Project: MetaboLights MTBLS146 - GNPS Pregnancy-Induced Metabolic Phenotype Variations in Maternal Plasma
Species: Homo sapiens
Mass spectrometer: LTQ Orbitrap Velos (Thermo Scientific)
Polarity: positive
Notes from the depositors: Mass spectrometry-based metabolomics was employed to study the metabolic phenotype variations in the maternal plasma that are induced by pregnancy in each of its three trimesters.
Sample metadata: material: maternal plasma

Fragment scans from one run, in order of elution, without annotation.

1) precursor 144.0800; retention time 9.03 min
productMz = [84.0676,85.0855,99.0748,100.1396,101.0716,102.0977,103.0288,112.0937,113.1330,115.1122,116.1457,126.1475,127.1087,128.1575,135.1314]
int = [426,44,432,114,435,88,43,845,101,86,292,375,1000,53,20]

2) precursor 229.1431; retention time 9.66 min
productMz = [111.1155,129.1008,141.1491,147.0752,181.1123,183.1335,185.1329,187.1201,193.1271,197.0421,198.1554,199.1530,201.1590,211.1478,214.2272]
int = [60,322,40,385,125,33,31,35,110,70,26,25,41,1000,24]

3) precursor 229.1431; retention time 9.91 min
productMz = [111.1276,129.1023,141.1432,147.0938,173.2072,183.0757,185.0713,186.0832,187.1587,193.1448,197.0338,201.1290,211.1827,214.2119]
int = [64,316,48,412,20,38,37,21,41,116,58,35,1000,21]

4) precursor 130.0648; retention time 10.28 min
productMz = [74.0926,84.1030,85.0845,87.0232,91.1053,97.0657,100.0776,101.1219,103.0818,108.9956,112.1432,113.0993]
int = [1000,609,89,604,22,46,27,51,80,27,176,113]

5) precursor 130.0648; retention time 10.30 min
productMz = [57.9814,60.0769,70.0364,74.0204,84.0538,84.9942,86.0655,86.9963,97.0380,99.0869,101.0022,102.1033,103.0811,112.1277,113.0659]
int = [53,21,46,1000,542,199,107,599,24,74,71,298,52,318,117]

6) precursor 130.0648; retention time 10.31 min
productMz = [74.0899,85.0271,87.0231,88.0769,98.1109,99.0756,100.1314,101.0893,112.0844]
int = [1000,95,653,38,160,77,61,54,259]

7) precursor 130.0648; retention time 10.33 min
productMz = [74.0940,84.0966,85.0694,86.1062,87.0101,91.1111,98.1275,99.1329,100.1165,101.0996,103.1093,112.1382,113.0935]
int = [1000,424,106,86,485,20,87,73,22,68,26,156,63]

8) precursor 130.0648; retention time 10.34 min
productMz = [58.0688,74.0510,84.0475,84.9861,86.0528,87.0268,88.0673,99.0832,100.0344,100.9913,102.0167,103.1103,113.0950,115.8631]
int = [48,1000,442,125,69,580,46,45,22,68,192,92,119,20]

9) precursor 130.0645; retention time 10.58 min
productMz = [57.0525,84.0963,85.0726,87.0412,98.1269,100.0646,101.1021,103.0674,112.1376,113.1356,127.1227]
int = [28,1000,174,872,195,56,58,57,293,137,39]

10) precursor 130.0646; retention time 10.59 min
productMz = [84.0710,84.9530,86.0214,86.9694,91.0915,97.0946,98.0816,98.9975,101.1363,102.0784,103.1214,112.1127,113.1332]
int = [1000,323,266,995,73,39,383,147,56,509,86,412,268]

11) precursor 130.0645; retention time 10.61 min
productMz = [60.0307,84.0769,85.0578,86.0538,86.9883,88.1037,98.0985,99.0292,100.0635,101.0674,102.0995,113.1071,116.0901]
int = [23,845,320,219,1000,127,342,196,56,122,327,151,42]

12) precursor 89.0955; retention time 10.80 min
productMz = [60.0842,62.0837,71.0954,73.0386,77.0818]
int = [88,288,1000,254,306]

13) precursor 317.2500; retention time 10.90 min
productMz = [144.1194,155.1527,156.1441,257.2280,258.2043]
int = [25,203,57,1000,365]

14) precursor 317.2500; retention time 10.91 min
productMz = [144.1049,155.1407,156.1433,257.2816,258.2223,299.2237]
int = [27,211,86,1000,685,30]

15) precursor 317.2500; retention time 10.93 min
productMz = [144.1272,155.1643,156.1855,257.2722,258.2527,299.2766]
int = [22,198,58,1000,500,21]

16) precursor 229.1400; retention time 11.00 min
productMz = [83.1083,88.1254,111.0440,129.0378,141.1729,147.0092,159.1465,169.0459,173.1430,183.2106,187.0605,193.1067,194.1945,197.1458,199.0593,201.1176,211.1135,212.1864]
int = [46,32,51,341,55,423,42,36,42,34,120,107,30,148,27,94,1000,54]

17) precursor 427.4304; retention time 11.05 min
productMz = [339.4017,340.0507,357.3838,394.6707,395.4555,409.3344,413.4067]
int = [469,20,37,129,1000,65,74]

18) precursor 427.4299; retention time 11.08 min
productMz = [357.4201,394.7831,395.4776,409.3501,413.4499]
int = [46,166,1000,54,76]

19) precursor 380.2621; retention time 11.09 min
productMz = [135.0491,138.9976,153.0964,167.0272,181.0487,209.0955,210.0778,279.2289,280.2160,336.3105,362.3300]
int = [22,70,49,195,98,195,1000,171,244,25,24]

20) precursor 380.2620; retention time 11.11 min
productMz = [121.0440,135.0164,138.9950,153.0221,167.0375,181.0546,209.1066,210.0582,279.2021,280.2190,336.2874]
int = [24,26,63,48,180,96,193,1000,148,204,21]

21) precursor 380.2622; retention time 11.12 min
productMz = [121.0544,135.0208,139.0241,153.0379,167.0376,181.0715,209.1016,210.1010,279.2253,280.2337,336.3318,362.3419]
int = [22,23,68,52,166,92,194,1000,144,188,23,20]

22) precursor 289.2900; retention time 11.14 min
productMz = [88.1519,89.2049,102.1560,106.1275,107.1463,270.3852,271.3568]
int = [254,27,20,1000,94,255,102]

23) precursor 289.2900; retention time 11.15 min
productMz = [88.0996,89.0717,102.1394,106.0955,107.1092,271.3315]
int = [288,26,49,1000,91,145]

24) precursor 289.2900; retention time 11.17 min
productMz = [107.1075,176.1594,201.0311,211.1009,213.0895,227.2818,229.2638,246.2336,257.2470,261.1914]
int = [1000,35,23,22,21,86,28,22,51,54]

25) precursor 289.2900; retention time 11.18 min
productMz = [89.1128,106.1165,107.1276,226.2619,245.2916,271.3111]
int = [31,1000,77,49,29,637]

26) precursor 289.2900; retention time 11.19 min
productMz = [106.1415,107.1130,226.2731,271.3409]
int = [1000,80,46,786]

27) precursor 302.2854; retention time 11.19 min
productMz = [103.1368,104.1245,131.1519,132.1460,141.1463,150.1109,155.1824,158.1840,173.1710,183.1926,201.1776,202.1720,207.1883,219.1344,220.2023,228.2700,246.2780,285.2790]
int = [30,127,43,393,34,37,46,31,133,217,1000,352,38,40,44,86,155,622]

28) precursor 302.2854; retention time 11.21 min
productMz = [103.1261,104.0931,131.1262,132.1118,141.0831,150.1216,155.1474,158.1411,159.1560,173.1527,183.1822,201.1549,202.1185,219.2180,220.1955,228.2232,246.2719,285.2607]
int = [38,131,64,410,38,42,49,39,35,118,230,1000,397,43,37,92,173,448]

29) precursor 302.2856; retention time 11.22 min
productMz = [103.1248,104.1047,131.1219,132.1046,141.1266,150.1104,155.1150,158.1474,173.1559,176.1788,183.1831,201.1640,202.1653,219.1673,220.2075,228.2552,246.2729,285.2762]
int = [67,189,120,579,39,52,43,74,137,54,220,1000,401,40,40,97,172,258]

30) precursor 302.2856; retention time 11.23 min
productMz = [103.0984,104.0956,131.1195,132.1074,141.1763,150.1010,155.1124,158.1484,173.1443,176.1553,183.1465,201.1606,202.1561,219.1192,220.2641,228.2426,246.2719,285.2564]
int = [98,260,196,765,42,73,47,109,131,93,210,1000,469,41,40,93,168,178]

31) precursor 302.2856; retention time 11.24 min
productMz = [90.0796,103.1061,104.1004,131.1315,132.1026,150.0735,155.1725,158.1664,173.1067,176.1596,183.1629,201.1649,202.1793,219.1354,220.2194,228.2705,246.2979,285.3304]
int = [41,126,313,251,953,88,42,157,114,103,216,1000,418,33,59,100,178,168]

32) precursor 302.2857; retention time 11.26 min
productMz = [103.1217,104.0995,131.1384,132.1320,150.1115,155.1931,158.1477,159.1167,170.2065,173.1532,176.1622,183.1746,201.1747,202.1558,219.2455,228.2562,246.3072,285.3010]
int = [135,343,266,996,92,53,167,36,42,114,107,223,1000,457,42,90,182,196]

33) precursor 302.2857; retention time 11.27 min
productMz = [90.1047,103.0934,104.0904,115.1030,131.1158,132.1214,150.0988,155.1402,158.1310,173.1735,176.1781,183.1592,201.1598,202.1549,220.2253,228.2499,246.2816,285.2940]
int = [37,148,331,38,234,936,97,49,140,127,121,244,1000,439,47,114,194,167]

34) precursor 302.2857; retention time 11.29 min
productMz = [103.1370,104.1353,115.1496,129.1092,131.1503,132.1682,141.1034,150.1380,155.1777,158.1763,159.1624,173.1861,176.1829,183.1606,201.1898,202.1569,219.2131,220.2027]
int = [106,287,33,28,236,861,30,80,41,127,30,125,94,203,1000,397,38,41]

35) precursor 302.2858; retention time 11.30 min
productMz = [103.1264,104.0930,131.1073,132.0927,141.1223,150.0952,155.1550,158.1288,173.1499,176.1298,183.1554,201.1622,202.1399,220.2692,228.1974,246.2426,284.3467,285.2296]
int = [135,291,244,869,45,83,55,158,123,115,226,1000,441,40,92,165,52,132]

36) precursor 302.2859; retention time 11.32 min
productMz = [103.1300,104.1172,131.1412,132.1026,141.1468,150.1266,155.1404,158.1731,173.1753,176.1747,183.1856,201.1928,202.1756,219.2527,220.2252,228.2155,246.3042,285.2922]
int = [124,294,243,928,30,88,48,147,131,121,232,1000,424,38,55,96,170,122]

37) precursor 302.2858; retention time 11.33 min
productMz = [103.0888,104.0903,131.0965,132.1040,141.1840,150.0971,155.1712,158.1329,173.0983,176.1512,183.1339,201.1472,202.1440,220.1488,228.2390,246.2349,284.3163,285.2492]
int = [130,367,276,978,42,76,46,168,123,126,205,1000,436,49,97,175,53,87]

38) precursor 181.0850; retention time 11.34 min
productMz = [93.0787,107.1302,113.0991,121.1174,135.1183,136.1569,137.1506,139.0710,140.1149,145.0749,149.1218,153.0713,154.0859,163.0766,164.2057]
int = [89,76,28,91,218,37,43,438,20,29,149,976,41,1000,53]

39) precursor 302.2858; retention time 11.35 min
productMz = [90.0804,103.0905,104.1014,131.1169,132.0876,150.1251,155.1272,158.1754,173.1416,176.1401,183.1473,201.1481,202.1592,219.1488,220.2113,228.2410,246.2757,285.2289]
int = [36,130,356,285,1000,86,43,167,92,121,237,936,420,36,50,82,156,59]

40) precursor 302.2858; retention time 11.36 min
productMz = [90.0904,103.1035,104.1139,131.1300,132.1032,150.1134,155.1440,158.1740,173.1620,176.1452,183.1955,201.1583,202.1771,219.0838,220.1898,228.2736,246.2674,285.2602]
int = [33,125,309,273,1000,96,46,170,108,128,175,873,399,35,37,94,162,42]

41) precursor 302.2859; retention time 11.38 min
productMz = [103.0814,104.0741,131.1101,132.0788,150.0783,158.1210,170.2107,173.0923,176.1060,183.1220,201.1399,202.1570,220.1609,228.1848,246.2256,258.2118,284.3193,285.2810]
int = [140,330,262,1000,93,186,47,111,154,166,771,405,45,82,142,53,115,48]

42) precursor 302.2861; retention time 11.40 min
productMz = [103.1220,104.1185,131.1430,132.1223,150.1175,155.1430,158.1489,173.1758,176.1625,183.1906,201.2207,202.1822,219.1952,220.2459,228.2314,246.2856,258.2858,285.3319]
int = [143,320,246,1000,93,45,166,111,129,190,858,440,40,55,83,170,74,71]

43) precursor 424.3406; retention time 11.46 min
productMz = [147.1576,157.0597,161.1534,163.1681,165.1665,175.1861,179.1874,189.1609,193.1705,245.2838,255.2628,263.3282,269.2388,281.2450,283.2824,295.3171,365.4064,406.4346]
int = [242,172,303,187,218,327,239,297,177,1000,218,662,210,216,196,197,344,263]

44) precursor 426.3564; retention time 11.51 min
productMz = [149.1826,157.0495,163.1690,167.1456,177.1955,181.1542,195.1795,227.1618,241.1703,247.3018,255.2199,265.3145,269.2443,283.2781,297.2885,311.3214,325.3428,367.3531]
int = [91,111,96,78,94,79,76,113,173,371,269,542,290,384,344,279,104,1000]

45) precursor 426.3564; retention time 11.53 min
productMz = [149.1368,157.0440,163.1566,167.1887,177.2003,181.1916,195.1633,209.2029,227.1634,241.1733,255.1801,269.2554,283.2719,297.2666,311.2934,325.3133,366.7516,367.4168]
int = [83,119,84,85,78,83,87,65,89,171,268,293,382,331,279,108,68,1000]

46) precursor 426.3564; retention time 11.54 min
productMz = [135.1651,149.1687,153.1835,157.0787,163.1849,177.2017,181.1512,191.1820,195.1624,227.1912,241.2093,255.2383,269.2498,283.2742,297.3401,311.3119,325.3149,367.3689]
int = [69,70,75,102,80,67,78,59,80,95,151,242,293,341,321,274,112,1000]

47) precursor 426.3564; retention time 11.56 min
productMz = [149.1715,157.0799,163.1783,167.1298,181.1727,191.1934,195.1807,227.1689,241.2098,255.2238,265.3336,269.2448,283.2719,297.2705,311.2883,325.3581,367.3270,408.4095]
int = [83,104,71,73,84,64,67,104,145,226,465,274,356,344,251,104,1000,61]

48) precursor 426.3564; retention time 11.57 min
productMz = [149.1479,157.0567,163.1625,167.1553,177.1807,181.1610,191.1516,195.1439,227.1633,241.1860,255.2033,265.3161,269.2368,283.2640,297.2897,311.2826,325.2776,367.3391]
int = [76,120,69,66,75,70,68,81,92,155,234,492,271,326,309,263,96,1000]

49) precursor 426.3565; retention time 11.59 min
productMz = [135.1697,149.1709,157.0705,163.2129,167.2053,177.2139,181.1875,195.2078,227.1972,241.2045,255.2590,269.2768,283.3273,297.3438,311.3740,325.3702,367.3871,408.3991]
int = [70,82,127,87,74,65,82,69,96,164,242,292,349,339,283,110,1000,79]

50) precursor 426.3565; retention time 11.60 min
productMz = [149.1434,157.0718,177.1602,181.1535,195.2182,227.1568,241.1905,247.2974,255.2302,265.3240,269.2263,283.2785,297.3038,311.2816,313.3485,325.3244,367.3660,408.3719]
int = [82,91,73,77,70,86,156,340,241,518,264,389,318,279,77,94,1000,75]

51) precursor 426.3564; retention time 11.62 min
productMz = [157.0961,163.1721,167.1783,181.1790,191.1881,195.1713,227.1574,241.2267,247.3070,255.2578,269.2569,283.2863,297.3009,311.3024,313.3913,325.3463,367.3794,408.3876]
int = [88,75,74,57,60,71,102,139,272,217,264,334,318,251,112,92,1000,88]

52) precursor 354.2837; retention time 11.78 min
productMz = [103.1362,175.1029,337.1973]
int = [1000,872,267]

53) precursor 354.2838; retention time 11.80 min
productMz = [175.1450,337.2139]
int = [1000,291]

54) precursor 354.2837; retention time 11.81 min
productMz = [103.1377,175.1344,337.2292]
int = [1000,906,279]

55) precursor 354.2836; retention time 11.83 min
productMz = [103.1433,175.1387,336.6732,337.3692]
int = [1000,902,57,237]

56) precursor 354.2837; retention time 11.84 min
productMz = [103.1211,175.0949,337.3057]
int = [1000,877,243]

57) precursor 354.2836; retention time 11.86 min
productMz = [103.1126,175.0886,322.2541,337.1803]
int = [1000,844,20,276]

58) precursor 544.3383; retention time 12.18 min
productMz = [526.4100,527.0770]
int = [1000,571]

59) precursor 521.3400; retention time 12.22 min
productMz = [185.1901,502.6144,503.4399,504.2412]
int = [34,1000,602,21]

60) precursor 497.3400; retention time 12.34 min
productMz = [185.1211,478.6806,479.5786]
int = [36,1000,618]

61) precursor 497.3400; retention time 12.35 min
productMz = [185.1348,478.6553,479.3941]
int = [21,1000,245]

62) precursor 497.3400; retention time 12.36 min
productMz = [184.0482,185.0291,478.3469,479.3383]
int = [527,72,1000,868]

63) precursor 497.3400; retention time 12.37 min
productMz = [184.0868,185.0780,478.4133,479.3675,480.0320]
int = [494,66,1000,848,29]

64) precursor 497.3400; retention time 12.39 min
productMz = [184.1136,185.0913,478.4235,479.4151,480.0227]
int = [512,83,1000,940,38]

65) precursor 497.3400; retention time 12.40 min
productMz = [184.0917,185.0935,479.3787,480.0996]
int = [832,72,1000,25]

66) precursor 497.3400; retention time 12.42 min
productMz = [184.1219,478.6626,479.4149]
int = [238,1000,238]

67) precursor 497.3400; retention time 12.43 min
productMz = [184.1313,185.0987,479.3786,480.0131]
int = [1000,86,919,56]

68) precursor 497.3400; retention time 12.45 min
productMz = [184.0896,185.0540,478.4253,479.3797]
int = [436,45,1000,673]

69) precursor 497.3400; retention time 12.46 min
productMz = [184.1039,185.0863,478.4123,479.3811,480.0488]
int = [466,51,1000,830,32]

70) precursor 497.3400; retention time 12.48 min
productMz = [184.1263,185.0756,479.3622,480.0321]
int = [896,75,1000,33]

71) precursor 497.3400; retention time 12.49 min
productMz = [184.0787,185.0478,479.3837,479.9904]
int = [954,97,1000,57]

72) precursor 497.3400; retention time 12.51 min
productMz = [184.0436,185.0613,478.3953,479.3322,479.9549]
int = [512,67,1000,833,36]

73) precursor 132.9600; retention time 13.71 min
productMz = [87.9227,88.9897,90.0424,101.0073,105.1346]
int = [26,1000,35,317,67]

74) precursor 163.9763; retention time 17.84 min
productMz = [113.9478,117.9707,131.9484,133.0220,133.9444,135.0118,136.0927]
int = [21,198,1000,22,493,30,27]
